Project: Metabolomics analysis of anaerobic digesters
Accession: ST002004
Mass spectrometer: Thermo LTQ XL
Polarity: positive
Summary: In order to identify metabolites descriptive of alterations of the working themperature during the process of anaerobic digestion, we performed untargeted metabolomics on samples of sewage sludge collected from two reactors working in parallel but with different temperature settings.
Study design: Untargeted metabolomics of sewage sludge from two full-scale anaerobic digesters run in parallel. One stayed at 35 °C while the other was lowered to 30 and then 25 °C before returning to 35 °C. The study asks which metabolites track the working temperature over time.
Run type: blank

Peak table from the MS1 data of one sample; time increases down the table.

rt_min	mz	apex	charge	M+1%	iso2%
21.70	118.086	6.7e4	-	-	-
21.70	164.114	4.9e4	-	-	-
21.72	165.116	1.5e4	-	-	-
21.72	146.099	1.3e4	-	-	-
21.73	166.114	1.9e4	-	-	-
21.73	146.093	1.7e4	-	-	-
21.73	164.049	1.7e4	-	-	-
21.75	146.094	2.7e4	-	-	-
21.75	146.980	1.2e4	-	-	-
21.75	241.050	9.5e3	-	-	-
21.75	463.302	6.5e3	-	-	-
21.76	167.110	1.0e4	-	-	-
21.76	151.096	9.4e3	-	-	-
21.76	247.209	8.0e3	-	-	-
21.76	524.305	5.7e3	-	-	-
21.78	98.975	7.1e3	-	-	-
21.79	243.287	5.8e3	-	-	-
21.81	166.106	1.9e5	-	-	-
21.81	88.075	6.0e4	-	-	-
21.81	114.091	1.9e4	-	-	-
21.81	391.224	7.9e3	-	-	-
21.81	130.059	6.6e3	-	-	-
21.82	199.180	9.1e3	-	-	-
21.82	260.044	8.9e3	-	-	-
21.82	384.082	8.5e3	-	-	-
21.82	109.076	5.9e3	-	-	-
21.84	164.106	7.5e4	-	-	-
21.84	164.121	1.5e4	-	-	-
21.84	146.980	8.4e3	-	-	-
21.84	400.000	8.0e3	-	-	-
21.84	69.044	5.9e3	-	-	-
21.85	164.080	1.7e4	-	-	-
21.87	163.968	8.3e3	-	-	-
21.88	183.047	5.1e3	-	-	-
21.90	60.057	8.4e3	-	-	-
21.91	192.141	4.4e4	-	-	-
21.91	77.071	9.5e3	-	-	-
21.91	328.321	7.3e3	-	-	-
21.93	165.109	3.0e5	-	-	-
21.93	164.107	1.0e5	-	-	-
21.93	164.113	9.7e4	1	11	-
21.93	286.107	1.6e4	-	-	-
21.93	256.964	1.2e4	-	-	-
21.93	102.074	6.9e3	-	-	-
21.93	480.279	6.0e3	-	-	-
21.94	81.988	2.2e4	-	-	-
21.94	180.978	9.3e3	-	-	-
21.96	112.896	1.8e4	-	-	-
21.96	193.142	8.5e3	-	-	-
21.96	289.113	6.5e3	-	-	-
21.97	419.276	5.5e3	-	-	-
21.99	164.080	1.9e4	-	-	-
21.99	164.140	1.7e4	-	-	-
21.99	146.094	1.5e4	-	-	-
21.99	59.067	7.1e3	-	-	-
21.99	204.016	6.8e3	-	-	-
21.99	138.938	6.3e3	-	-	-
21.99	95.060	5.1e3	-	-	-
22.00	194.616	6.4e3	-	-	-
22.00	95.024	5.2e3	-	-	-
22.02	212.087	1.1e4	-	-	-
22.02	459.352	8.2e3	-	-	-
22.02	463.303	7.4e3	-	-	-
22.03	263.178	8.9e3	-	-	-
22.06	81.044	1.3e4	-	-	-
22.06	399.999	9.2e3	-	-	-
22.08	165.109	3.0e5	-	-	-
22.08	101.071	9.3e4	-	-	-
22.08	61.047	5.8e3	-	-	-
22.09	268.096	1.9e4	-	-	-
22.09	609.176	8.7e3	-	-	-
22.09	465.736	6.8e3	-	-	-
22.09	168.123	6.6e3	-	-	-
22.11	164.119	1.6e4	-	-	-
22.11	150.094	1.3e4	-	-	-
22.11	194.117	1.1e4	-	-	-
22.11	164.123	1.0e4	-	-	-
22.12	165.109	2.9e5	-	-	-
22.14	325.073	1.6e4	-	-	-
22.14	286.121	1.6e4	-	-	-
22.17	194.614	5.8e3	-	-	-
22.17	77.004	5.2e3	-	-	-
22.18	104.107	1.0e4	-	-	-
22.18	82.970	9.2e3	-	-	-
22.18	274.238	7.8e3	-	-	-
22.18	438.379	7.6e3	-	-	-
22.18	204.995	6.9e3	-	-	-
22.18	218.996	6.7e3	-	-	-
22.18	139.990	6.5e3	-	-	-
22.20	267.172	9.6e3	-	-	-
22.20	56.049	9.0e3	-	-	-
22.20	158.985	5.6e3	-	-	-
22.21	59.060	1.8e4	-	-	-
22.21	120.966	1.1e4	-	-	-
22.23	378.321	9.7e3	-	-	-
22.26	356.352	7.2e3	-	-	-
22.27	247.209	7.5e3	-	-	-
22.27	183.047	5.5e3	-	-	-
22.29	165.109	2.7e5	-	-	-
22.29	69.044	7.3e3	-	-	-
22.30	288.117	8.3e3	-	-	-
22.30	98.975	7.6e3	-	-	-
22.30	163.132	5.8e3	-	-	-
22.32	146.094	1.6e4	-	-	-
22.32	611.354	1.2e4	-	-	-
22.32	241.050	8.1e3	-	-	-
22.33	114.892	9.5e3	-	-	-
22.33	326.068	7.9e3	-	-	-
22.33	391.224	6.5e3	-	-	-
22.33	207.159	6.4e3	-	-	-
22.35	74.096	9.6e4	-	-	-
22.35	164.107	5.8e4	-	-	-
22.35	164.125	1.1e4	-	-	-
22.35	634.452	7.7e3	-	-	-
22.36	56.049	7.0e3	-	-	-
22.38	166.114	1.3e4	-	-	-
22.39	326.066	1.2e4	-	-	-
22.42	384.082	6.8e3	-	-	-
22.44	165.109	3.0e5	-	-	-
22.45	81.988	2.5e4	-	-	-
22.45	268.097	2.3e4	-	-	-
22.45	289.113	8.6e3	-	-	-
22.45	325.069	6.8e3	-	-	-
22.45	109.076	6.3e3	-	-	-
22.47	164.102	2.4e4	-	-	-
22.47	268.102	1.3e4	-	-	-
22.47	286.107	1.2e4	-	-	-
22.47	449.216	8.5e3	-	-	-
22.47	243.287	6.6e3	-	-	-
22.50	165.109	2.8e5	-	-	-
22.50	547.403	6.1e3	-	-	-
22.52	241.049	6.5e3	-	-	-
22.52	328.321	6.4e3	-	-	-
22.55	166.107	1.6e5	-	-	-
22.55	151.096	9.9e3	-	-	-
22.55	207.159	6.2e3	-	-	-
22.56	155.154	5.8e3	-	-	-
22.58	56.049	8.4e3	-	-	-
22.58	163.968	8.2e3	-	-	-
22.58	158.986	5.2e3	-	-	-
22.59	130.159	4.6e4	-	-	-
22.59	182.031	1.0e4	-	-	-
22.59	356.352	8.2e3	-	-	-
22.59	465.736	7.7e3	-	-	-
22.59	199.188	6.2e3	-	-	-
22.61	164.140	1.3e4	-	-	-
22.61	82.052	6.9e3	-	-	-
22.61	269.101	5.9e3	-	-	-
22.62	123.091	3.6e5	-	-	-
22.62	224.128	9.6e3	-	-	-
22.64	268.097	1.5e4	-	-	-
22.64	286.108	1.4e4	-	-	-
22.65	286.120	1.3e4	-	-	-
22.65	328.321	8.3e3	-	-	-
22.67	166.106	1.4e5	-	-	-
22.67	176.139	6.0e4	-	-	-
22.67	146.093	1.6e4	-	-	-
22.67	146.099	8.7e3	-	-	-
22.67	289.112	7.5e3	-	-	-
22.67	251.185	5.6e3	-	-	-
22.68	123.091	3.8e5	-	-	-
22.68	281.189	1.0e4	-	-	-
22.68	98.975	5.8e3	-	-	-
22.70	60.044	3.9e5	-	-	-
22.70	326.067	1.1e4	-	-	-
22.70	59.061	9.4e3	-	-	-
22.70	394.352	6.5e3	-	-	-
22.73	325.072	1.6e4	-	-	-
22.73	124.087	1.1e4	-	-	-
22.73	243.287	8.1e3	-	-	-
22.74	164.080	1.5e4	-	-	-
22.74	164.140	1.4e4	-	-	-
22.74	415.324	9.1e3	-	-	-
22.74	164.095	7.6e3	-	-	-
22.74	471.934	6.7e3	-	-	-
22.74	289.113	6.1e3	-	-	-
22.74	316.985	6.0e3	-	-	-
22.76	222.163	2.2e4	-	-	-
22.76	172.152	7.3e3	-	-	-
22.76	524.306	7.0e3	-	-	-
22.76	59.067	5.5e3	-	-	-
22.77	146.094	1.4e4	-	-	-
22.77	144.982	9.0e3	-	-	-
22.79	165.109	2.4e5	-	-	-
22.79	118.086	1.2e5	1	6	-
22.79	268.103	1.2e4	-	-	-
22.79	288.117	1.1e4	-	-	-
22.79	194.117	8.7e3	-	-	-
22.79	155.154	7.2e3	-	-	-
22.79	96.921	6.9e3	-	-	-
22.80	391.224	6.2e3	-	-	-
22.80	195.122	5.9e3	-	-	-
22.82	178.125	2.3e4	-	-	-
22.82	326.068	1.5e4	-	-	-
22.83	61.047	5.3e3	-	-	-
22.85	138.938	5.5e3	-	-	-
22.88	60.044	3.6e5	-	-	-
22.88	634.452	8.1e3	-	-	-
22.88	95.060	7.5e3	-	-	-
22.89	164.120	1.2e4	-	-	-
22.91	109.076	8.5e3	-	-	-
22.91	611.354	7.8e3	-	-	-
22.94	199.180	8.0e3	-	-	-
22.94	131.081	6.4e3	-	-	-
22.94	130.058	5.2e3	-	-	-
22.97	165.109	2.5e5	-	-	-
22.97	289.113	7.5e3	-	-	-
22.98	56.049	7.5e3	-	-	-
22.98	182.031	6.6e3	-	-	-
23.00	480.279	7.7e3	-	-	-
23.00	463.302	7.5e3	-	-	-
23.00	419.276	5.3e3	-	-	-
23.01	164.119	1.2e4	-	-	-
23.01	207.159	6.4e3	-	-	-
23.03	166.114	1.3e4	-	-	-
23.03	177.142	5.4e3	-	-	-
23.07	164.093	7.5e3	-	-	-
23.07	164.125	7.3e3	-	-	-
23.07	77.004	5.4e3	-	-	-
23.10	243.287	6.2e3	-	-	-
23.13	263.178	9.4e3	-	-	-
23.13	325.069	7.7e3	-	-	-
23.13	172.152	7.1e3	-	-	-
23.13	146.980	6.4e3	-	-	-
23.15	60.044	3.8e5	-	-	-
23.15	81.044	1.0e4	-	-	-
23.15	397.295	6.9e3	-	-	-
23.15	382.028	6.2e3	-	-	-
23.16	166.106	1.3e5	-	-	-
23.16	124.095	1.1e4	-	-	-
23.18	60.044	8.2e3	-	-	-
23.18	289.113	6.3e3	-	-	-
23.19	114.892	9.6e3	-	-	-
23.19	182.031	5.2e3	-	-	-
23.21	112.895	3.3e4	-	-	-
23.21	199.188	8.3e3	-	-	-
23.21	609.175	7.4e3	-	-	-
23.21	419.276	6.8e3	-	-	-
23.21	233.078	5.7e3	-	-	-
23.23	60.044	3.8e5	-	-	-
23.23	378.321	9.0e3	-	-	-
23.23	109.076	5.3e3	-	-	-
23.24	164.105	2.3e4	-	-	-
23.26	286.107	1.2e4	-	-	-
23.27	123.091	3.0e5	-	-	-
23.27	242.087	7.1e3	-	-	-
23.29	153.090	4.5e4	-	-	-
23.29	277.105	5.4e3	-	-	-
23.30	192.141	3.2e4	1	15	-
23.30	95.024	6.9e3	-	-	-
23.32	345.169	6.9e3	-	-	-
23.32	186.828	5.2e3	-	-	-
23.33	118.086	1.3e5	1	4	-
23.33	281.189	1.1e4	-	-	-
23.33	547.403	1.0e4	-	-	-
23.33	480.280	5.2e3	-	-	-
23.35	164.107	7.0e4	-	-	-
23.35	286.120	1.4e4	-	-	-
23.35	69.044	5.5e3	-	-	-
23.35	354.284	5.2e3	-	-	-
23.36	123.091	3.1e5	-	-	-
23.39	77.071	8.1e3	-	-	-
23.39	164.093	5.8e3	-	-	-
23.41	286.122	1.0e4	-	-	-
23.41	146.095	6.9e3	-	-	-
23.41	251.185	6.4e3	-	-	-
23.41	721.510	6.4e3	-	-	-
23.42	164.107	6.9e4	-	-	-
23.42	286.107	1.2e4	-	-	-
23.42	151.096	8.2e3	-	-	-
23.42	247.209	7.4e3	-	-	-
23.42	95.060	7.1e3	-	-	-
23.42	465.736	5.3e3	-	-	-
23.47	178.125	1.4e4	-	-	-
23.47	120.966	7.3e3	-	-	-
23.48	325.073	1.4e4	-	-	-
23.48	391.284	1.1e4	-	-	-
23.48	634.452	8.0e3	-	-	-
23.48	262.201	7.8e3	-	-	-
23.50	81.988	2.2e4	-	-	-
23.51	60.044	3.3e5	-	-	-
23.51	268.098	1.2e4	-	-	-
23.53	104.107	1.0e4	-	-	-
23.54	164.140	1.0e4	-	-	-
23.56	164.122	8.3e3	-	-	-
23.56	67.029	6.6e3	-	-	-
23.56	356.352	6.4e3	-	-	-
23.57	268.097	1.4e4	-	-	-
23.59	60.044	3.4e5	-	-	-
23.60	286.120	9.2e3	-	-	-
23.62	64.015	7.6e4	-	-	-
23.62	164.120	1.1e4	-	-	-
23.62	274.237	6.2e3	-	-	-
23.62	207.159	5.8e3	-	-	-
23.62	634.452	5.6e3	-	-	-
23.63	79.029	7.5e3	-	-	-
23.63	164.092	6.1e3	-	-	-
23.63	224.128	5.8e3	-	-	-
23.63	96.921	5.5e3	-	-	-
23.63	199.188	5.2e3	-	-	-
23.66	123.091	2.7e5	-	-	-
23.66	81.988	2.0e4	-	-	-
23.68	325.072	1.3e4	-	-	-
23.68	399.999	1.2e4	-	-	-
23.68	146.095	1.0e4	-	-	-
23.68	199.180	7.8e3	-	-	-
23.68	59.073	5.8e3	-	-	-
23.68	286.098	5.5e3	-	-	-
23.68	465.735	5.4e3	-	-	-
23.68	131.081	5.1e3	-	-	-
23.70	69.044	5.5e3	-	-	-
23.71	201.026	7.3e3	-	-	-
23.73	247.209	6.7e3	-	-	-
23.73	95.060	6.6e3	-	-	-
23.74	164.116	1.7e4	-	-	-
23.74	164.140	1.1e4	-	-	-
23.74	59.067	6.4e3	-	-	-
23.74	194.611	5.7e3	-	-	-
23.76	170.128	1.8e4	-	-	-
23.77	114.892	1.0e4	-	-	-
23.77	83.060	9.5e3	-	-	-
23.77	496.420	7.6e3	-	-	-
23.77	212.087	6.9e3	-	-	-
23.77	354.284	5.6e3	-	-	-
23.79	609.176	9.0e3	-	-	-
23.79	151.096	7.2e3	-	-	-
23.79	415.325	6.3e3	-	-	-
23.79	56.049	5.7e3	-	-	-
23.80	242.087	6.3e3	-	-	-
23.80	452.394	5.3e3	-	-	-
23.82	67.029	7.1e3	-	-	-
23.83	181.028	5.9e4	-	-	-
23.83	267.172	1.1e4	-	-	-
23.83	139.914	5.4e3	-	-	-
23.85	146.093	1.9e4	-	-	-
23.85	611.355	7.7e3	-	-	-
23.86	153.090	5.2e4	-	-	-
23.86	166.114	1.0e4	-	-	-
23.86	196.952	9.4e3	-	-	-
23.86	408.368	5.2e3	-	-	-
23.88	177.142	8.3e3	-	-	-
23.88	391.224	7.0e3	-	-	-
23.88	524.306	6.7e3	-	-	-
23.88	61.047	6.5e3	-	-	-
23.88	188.825	6.3e3	-	-	-
23.88	146.980	5.8e3	-	-	-
23.88	143.081	5.1e3	-	-	-
23.89	158.996	7.3e3	-	-	-
23.89	289.113	6.9e3	-	-	-
23.91	164.106	4.2e4	-	-	-
23.92	286.120	1.0e4	-	-	-
23.92	80.993	8.4e3	-	-	-
23.92	436.254	5.5e3	-	-	-
23.92	207.159	5.4e3	-	-	-
23.94	112.896	2.9e4	-	-	-
23.94	419.276	5.7e3	-	-	-
23.95	165.109	1.6e5	-	-	-
23.95	164.107	5.0e4	-	-	-
23.95	59.059	2.7e4	-	-	-
23.95	286.107	1.2e4	-	-	-
23.95	286.122	7.9e3	-	-	-
23.95	591.429	5.6e3	-	-	-
23.95	131.081	5.5e3	-	-	-
23.97	268.103	1.1e4	-	-	-
23.97	81.044	7.8e3	-	-	-
23.97	96.921	7.7e3	-	-	-
23.98	193.143	7.9e3	-	-	-
23.98	82.052	5.7e3	-	-	-
23.98	194.610	5.5e3	-	-	-
24.00	325.073	1.4e4	-	-	-
24.00	60.057	7.7e3	-	-	-
24.01	140.001	3.9e4	-	-	-
24.01	204.141	8.3e3	-	-	-
24.01	328.321	8.1e3	-	-	-
24.01	471.934	7.4e3	-	-	-
24.01	199.188	7.2e3	-	-	-
24.01	503.333	5.2e3	-	-	-
24.04	326.067	8.2e3	-	-	-
24.04	286.108	7.7e3	-	-	-
24.07	345.170	7.4e3	-	-	-
24.09	81.988	2.4e4	-	-	-
24.11	59.062	6.2e3	-	-	-
24.12	81.044	1.2e4	-	-	-
24.12	83.060	1.1e4	-	-	-
24.12	356.352	7.7e3	-	-	-
24.12	67.029	6.0e3	-	-	-
24.14	268.097	2.1e4	-	-	-
24.14	224.128	9.1e3	-	-	-
24.14	247.209	6.7e3	-	-	-
24.14	262.201	5.6e3	-	-	-
24.15	326.068	1.2e4	-	-	-
24.15	251.185	7.0e3	-	-	-
24.15	131.081	6.6e3	-	-	-
24.15	60.057	6.0e3	-	-	-
24.17	634.452	5.5e3	-	-	-
24.17	56.049	5.4e3	-	-	-
24.20	123.091	2.5e5	-	-	-
24.20	286.121	1.1e4	-	-	-
24.20	79.990	8.8e3	-	-	-
24.20	151.096	8.2e3	-	-	-
